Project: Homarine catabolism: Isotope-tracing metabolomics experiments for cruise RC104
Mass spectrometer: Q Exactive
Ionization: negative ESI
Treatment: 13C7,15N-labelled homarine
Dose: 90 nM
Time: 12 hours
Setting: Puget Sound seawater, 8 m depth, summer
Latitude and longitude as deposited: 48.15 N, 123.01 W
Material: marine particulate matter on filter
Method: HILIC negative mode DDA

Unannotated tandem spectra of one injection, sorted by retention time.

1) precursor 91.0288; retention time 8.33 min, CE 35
strong (>30%): 74.9895 91.0289
medium (5-30%): 50.0024 64.0180
weak (<5%): 59.9660 65.0133 75.9610

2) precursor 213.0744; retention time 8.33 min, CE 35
strong (>30%): 213.0779
medium (5-30%): 63.9612 64.9690 147.0998 149.1155
weak (<5%): 65.9684 66.9648 92.0493 93.0527 134.0271 136.0427 137.0461 141.0005 142.0041 146.0968 148.1123 156.0114 157.0152

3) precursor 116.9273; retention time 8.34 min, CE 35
strong (>30%): 116.9274
medium (5-30%): 99.9245
weak (<5%): 59.0126 73.0283 76.9900 90.0085 90.9701

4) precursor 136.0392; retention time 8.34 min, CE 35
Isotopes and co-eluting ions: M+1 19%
strong (>30%): 65.9973 77.9641 80.0454 109.0393 136.0391

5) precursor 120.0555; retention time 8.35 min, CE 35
strong (>30%): 120.0555
medium (5-30%): 61.9872
weak (<5%): 53.9438 65.0132 69.0630 79.0288 103.0507

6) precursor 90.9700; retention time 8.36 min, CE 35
strong (>30%): 90.9701
medium (5-30%): 50.0024 74.9896
weak (<5%): 59.9661 64.0181 65.0132 69.0019 71.0424 72.0333 75.0591 75.9610

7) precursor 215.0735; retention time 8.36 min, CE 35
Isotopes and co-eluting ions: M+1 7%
strong (>30%): 215.0737
medium (5-30%): 65.9570 66.9648 144.0000 147.0999 148.9609 149.1156
weak (<5%): 74.9925 92.0493 93.0527 132.9833 138.0387 142.9965 144.0079 158.0073 159.0113 174.9403 192.9511

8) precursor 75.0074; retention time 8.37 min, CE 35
strong (>30%): 59.9660

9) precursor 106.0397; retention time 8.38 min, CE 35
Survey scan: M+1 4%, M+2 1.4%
strong (>30%): 106.0398
medium (5-30%): 59.9953 64.0180 65.0133
weak (<5%): 79.0289

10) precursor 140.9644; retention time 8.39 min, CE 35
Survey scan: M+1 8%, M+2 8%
strong (>30%): 74.9926
weak (<5%): 63.9612 75.9933 93.0335 140.9647

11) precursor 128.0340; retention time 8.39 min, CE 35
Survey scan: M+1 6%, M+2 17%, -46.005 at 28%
strong (>30%): 128.0342
medium (5-30%): 79.9562
weak (<5%): 51.9467 55.9115 87.0930

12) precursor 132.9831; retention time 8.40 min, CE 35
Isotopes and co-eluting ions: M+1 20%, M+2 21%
strong (>30%): 132.9832
medium (5-30%): 74.9925 93.0001
weak (<5%): 65.0133 74.9896 91.0290 92.0242 92.0374 106.0398

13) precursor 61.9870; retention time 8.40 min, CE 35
strong (>30%): 61.9871
medium (5-30%): 61.9951

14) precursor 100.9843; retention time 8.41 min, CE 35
strong (>30%): 56.9946 74.9926
medium (5-30%): 58.0285 60.9918 65.9195 69.0114 72.0811 72.1002 82.0448

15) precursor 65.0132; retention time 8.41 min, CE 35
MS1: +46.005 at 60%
strong (>30%): 65.0133
weak (<5%): 63.9612 64.0055 64.9691

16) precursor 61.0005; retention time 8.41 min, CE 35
strong (>30%): 60.9919

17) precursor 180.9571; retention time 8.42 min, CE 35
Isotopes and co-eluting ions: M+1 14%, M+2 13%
strong (>30%): 74.9926 140.9645
medium (5-30%): 158.9752
weak (<5%): 75.9934 78.9178 78.9578 80.9155 180.9577

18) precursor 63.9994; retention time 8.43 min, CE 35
strong (>30%): 63.9994
weak (<5%): 62.0483

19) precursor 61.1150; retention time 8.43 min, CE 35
strong (>30%): 60.9919

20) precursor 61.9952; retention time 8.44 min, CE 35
strong (>30%): 61.9871
medium (5-30%): 61.9951

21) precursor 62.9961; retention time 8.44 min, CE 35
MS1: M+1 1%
strong (>30%): 62.9961
weak (<5%): 60.9919

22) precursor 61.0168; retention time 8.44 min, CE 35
strong (>30%): 60.9919

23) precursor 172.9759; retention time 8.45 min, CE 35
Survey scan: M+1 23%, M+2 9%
strong (>30%): 74.9926 132.9833 154.9465 172.9760
medium (5-30%): 90.9702 132.0557
weak (<5%): 65.0132 67.0290 76.9688 81.0446 91.0290 94.9793 105.0443 111.0805 119.0239 133.9840 146.0350 146.0712

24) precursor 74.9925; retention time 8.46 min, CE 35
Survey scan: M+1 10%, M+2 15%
strong (>30%): 74.9925
weak (<5%): 59.9660

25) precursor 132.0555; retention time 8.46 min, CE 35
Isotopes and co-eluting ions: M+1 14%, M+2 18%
strong (>30%): 67.0289 91.0289 105.0446 132.0556
medium (5-30%): 64.0181 65.0134 74.9926 77.0133 81.0446 93.0002
weak (<5%): 90.0338 95.0138

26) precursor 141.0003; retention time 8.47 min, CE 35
strong (>30%): 74.9926
weak (<5%): 63.9612 75.9934 141.0006

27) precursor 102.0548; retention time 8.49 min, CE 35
strong (>30%): 73.0283 102.0549
medium (5-30%): 61.9871
weak (<5%): 74.9925 75.9934 78.9081

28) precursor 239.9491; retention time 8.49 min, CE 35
strong (>30%): 166.0537 173.9768 239.9489
medium (5-30%): 61.9871 66.0943 74.9926 75.9933 126.0911 127.0947 133.9842 139.9060 178.0674 189.1993 191.8953 199.9559 201.1470 217.9674 224.0281

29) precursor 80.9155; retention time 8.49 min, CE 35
strong (>30%): 80.9156
weak (<5%): 65.0133

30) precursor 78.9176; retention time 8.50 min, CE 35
strong (>30%): 78.9176
weak (<5%): 78.9656

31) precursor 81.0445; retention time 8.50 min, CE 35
strong (>30%): 81.0445
medium (5-30%): 65.0133

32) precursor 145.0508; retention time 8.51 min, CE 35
strong (>30%): 118.0399 145.0509
medium (5-30%): 65.0132 65.9397 77.0133
weak (<5%): 119.9280 127.9480 130.0156

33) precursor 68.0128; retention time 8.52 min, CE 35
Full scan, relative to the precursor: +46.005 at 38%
strong (>30%): 50.0024 68.0129
weak (<5%): 50.7622 53.7742 59.7633 65.9973

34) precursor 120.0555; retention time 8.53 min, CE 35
strong (>30%): 120.0555
medium (5-30%): 61.9871
weak (<5%): 65.0132 79.0288 80.9156 90.8871 105.0321

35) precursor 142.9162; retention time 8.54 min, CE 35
strong (>30%): 76.9901
medium (5-30%): 60.9455 65.0539 71.0491 80.9155 99.9245 101.0709 116.0243

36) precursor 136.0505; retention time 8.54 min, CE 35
strong (>30%): 65.0134 67.0289 78.9176 96.0318 106.0400 109.0396 118.0400 136.0508
medium (5-30%): 66.0337 69.0360 77.9646 93.0445 94.0396

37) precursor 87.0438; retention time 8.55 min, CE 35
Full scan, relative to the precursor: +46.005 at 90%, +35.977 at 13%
strong (>30%): 87.0439
weak (<5%): 50.8970 72.9340

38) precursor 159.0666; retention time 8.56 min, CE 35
strong (>30%): 74.9926 78.9177 159.0664
medium (5-30%): 65.0133 76.9902 85.0282 91.0290 93.0527 106.0399 115.0389 115.0752 118.0400 119.0475 129.0183 132.0557 132.9832 135.9819
weak (<5%): 97.0646

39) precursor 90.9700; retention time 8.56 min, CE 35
strong (>30%): 90.9701
medium (5-30%): 50.0024 74.9896
weak (<5%): 59.0126 59.9661 64.0181 65.0133 72.0870 75.9610 85.9466

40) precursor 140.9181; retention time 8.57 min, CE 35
strong (>30%): 74.9925
medium (5-30%): 63.9612
weak (<5%): 75.9932 78.9174 79.0073 80.9155

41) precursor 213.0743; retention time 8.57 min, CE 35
strong (>30%): 213.0779
medium (5-30%): 63.9612 64.9690 147.0998 149.1154
weak (<5%): 65.9684 66.9649 92.0493 93.0526 136.0426 137.0463 141.0005 142.0041 146.0964 148.1121 156.0115 157.0152

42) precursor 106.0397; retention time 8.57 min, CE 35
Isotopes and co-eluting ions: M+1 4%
strong (>30%): 106.0399
medium (5-30%): 64.0180 65.0133
weak (<5%): 59.9953 79.0290 103.9189

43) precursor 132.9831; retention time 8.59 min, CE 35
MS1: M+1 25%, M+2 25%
strong (>30%): 132.9832
medium (5-30%): 74.9925 93.0001
weak (<5%): 57.0564 65.0133 67.0290 73.9342 73.9369 74.9897 82.0399 91.0290 92.0242 92.0321 106.0400

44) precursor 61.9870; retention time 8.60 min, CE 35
strong (>30%): 61.9871
medium (5-30%): 61.9951

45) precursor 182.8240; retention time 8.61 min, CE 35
strong (>30%): 78.9176 80.9156 182.8241
weak (<5%): 76.9901 142.9621 143.0479 156.0557

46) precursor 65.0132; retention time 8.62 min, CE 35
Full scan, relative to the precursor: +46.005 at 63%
strong (>30%): 65.0133
weak (<5%): 58.9544 63.0774

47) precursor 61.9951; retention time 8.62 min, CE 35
strong (>30%): 61.9871
medium (5-30%): 61.9951

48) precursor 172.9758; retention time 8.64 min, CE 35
strong (>30%): 74.9926 132.9833 154.9465 172.9761
medium (5-30%): 65.0133 67.0289 81.0446 90.9700 91.0290 119.0239 132.0556 146.0349 154.9588
weak (<5%): 105.0447 106.0400 111.0803 131.0355 146.0713

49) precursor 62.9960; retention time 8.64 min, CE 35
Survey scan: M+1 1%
strong (>30%): 62.9961
weak (<5%): 60.9919

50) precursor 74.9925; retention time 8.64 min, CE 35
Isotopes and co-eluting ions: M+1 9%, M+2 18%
strong (>30%): 74.9925
weak (<5%): 59.9660

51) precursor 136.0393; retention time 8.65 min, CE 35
strong (>30%): 78.9176
medium (5-30%): 65.9089 84.0813 95.0237 96.0316 118.0398

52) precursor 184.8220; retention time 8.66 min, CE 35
strong (>30%): 80.9156 184.8221
weak (<5%): 78.9176

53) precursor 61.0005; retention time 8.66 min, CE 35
strong (>30%): 60.9918

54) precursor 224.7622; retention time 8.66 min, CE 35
strong (>30%): 224.7624
medium (5-30%): 80.9156
weak (<5%): 78.9176 219.1085

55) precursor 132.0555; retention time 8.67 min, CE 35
strong (>30%): 67.0289 91.0289 132.0556
medium (5-30%): 64.0180 65.0133 74.9924 81.0445 105.0446
weak (<5%): 72.0930 77.0134 78.9229 93.0000

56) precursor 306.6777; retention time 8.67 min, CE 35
strong (>30%): 78.9176 80.9156 306.6779
medium (5-30%): 202.8202
weak (<5%): 182.8243 226.7604

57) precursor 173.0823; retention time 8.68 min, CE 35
strong (>30%): 74.9925 132.9832 154.9464
medium (5-30%): 65.0133 67.0289 81.0446 90.9701 91.0289 105.0445 111.0803 119.0237 132.0557 133.9840 146.0349 146.0711 154.9587 173.0820
weak (<5%): 131.0352

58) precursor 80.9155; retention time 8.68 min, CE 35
strong (>30%): 80.9156

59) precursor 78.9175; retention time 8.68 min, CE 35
strong (>30%): 78.9176

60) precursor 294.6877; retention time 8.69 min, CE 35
strong (>30%): 78.9176 294.6885
medium (5-30%): 80.9156
weak (<5%): 190.9742 192.9720 222.1024

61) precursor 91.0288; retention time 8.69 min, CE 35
strong (>30%): 91.0289
medium (5-30%): 50.0024 74.9895
weak (<5%): 57.0038 59.9660 64.0180 64.0947 65.0132 68.9452 75.9609

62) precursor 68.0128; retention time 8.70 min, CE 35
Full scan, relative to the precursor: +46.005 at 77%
strong (>30%): 50.0024 68.0129
weak (<5%): 58.9692 60.9969 65.9973

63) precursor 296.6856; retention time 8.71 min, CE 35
strong (>30%): 80.9156 296.6866
medium (5-30%): 78.9176
weak (<5%): 192.9718 194.8991 217.7697 218.2231

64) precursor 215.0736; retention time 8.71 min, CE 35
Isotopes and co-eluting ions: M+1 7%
strong (>30%): 215.0736
medium (5-30%): 65.9570 66.9648 147.0998 149.1155
weak (<5%): 78.9176 80.9155 92.0492 93.0526 138.0386 139.0418 142.9962 143.9997 144.0081 148.9608 158.0073 159.0108 168.8407

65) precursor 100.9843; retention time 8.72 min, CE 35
strong (>30%): 56.9945 60.9919 74.9926
medium (5-30%): 58.0286

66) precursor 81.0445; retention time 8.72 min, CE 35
strong (>30%): 80.9156

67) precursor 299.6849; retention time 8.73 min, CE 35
strong (>30%): 220.7664
medium (5-30%): 299.6849
weak (<5%): 78.9177 80.9156 219.7831

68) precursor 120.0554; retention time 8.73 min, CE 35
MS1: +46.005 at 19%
strong (>30%): 120.0555
medium (5-30%): 80.9156
weak (<5%): 65.0131 65.9851 65.9995 78.9178 79.0289 81.8823 101.8505

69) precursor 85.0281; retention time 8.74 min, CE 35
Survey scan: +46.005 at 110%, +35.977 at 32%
strong (>30%): 85.0283
medium (5-30%): 67.5872

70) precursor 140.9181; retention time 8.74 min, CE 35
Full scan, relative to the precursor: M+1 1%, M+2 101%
strong (>30%): 74.9926 78.9174
medium (5-30%): 91.9167 125.9699 130.1062

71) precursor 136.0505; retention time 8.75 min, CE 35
strong (>30%): 78.9176
medium (5-30%): 61.0544 65.0132 67.0288 96.0316 106.0400 109.0396 118.0395 136.0504

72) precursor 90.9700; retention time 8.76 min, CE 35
strong (>30%): 90.9701
medium (5-30%): 50.0024 74.9895
weak (<5%): 59.0127 59.9661 64.0181 65.0132 75.9610

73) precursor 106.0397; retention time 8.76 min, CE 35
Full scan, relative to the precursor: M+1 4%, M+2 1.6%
strong (>30%): 106.0398
medium (5-30%): 64.0181 65.0133
weak (<5%): 59.9953 69.9883 71.0156 79.0289 81.9071

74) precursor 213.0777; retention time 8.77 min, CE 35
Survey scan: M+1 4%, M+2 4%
strong (>30%): 213.0780
medium (5-30%): 63.9612 64.9690 147.0998 149.1155
weak (<5%): 65.9684 66.9649 92.0493 93.0527 136.0428 137.0461 141.0005 142.0041 146.0967 148.1122 156.0115 157.0153
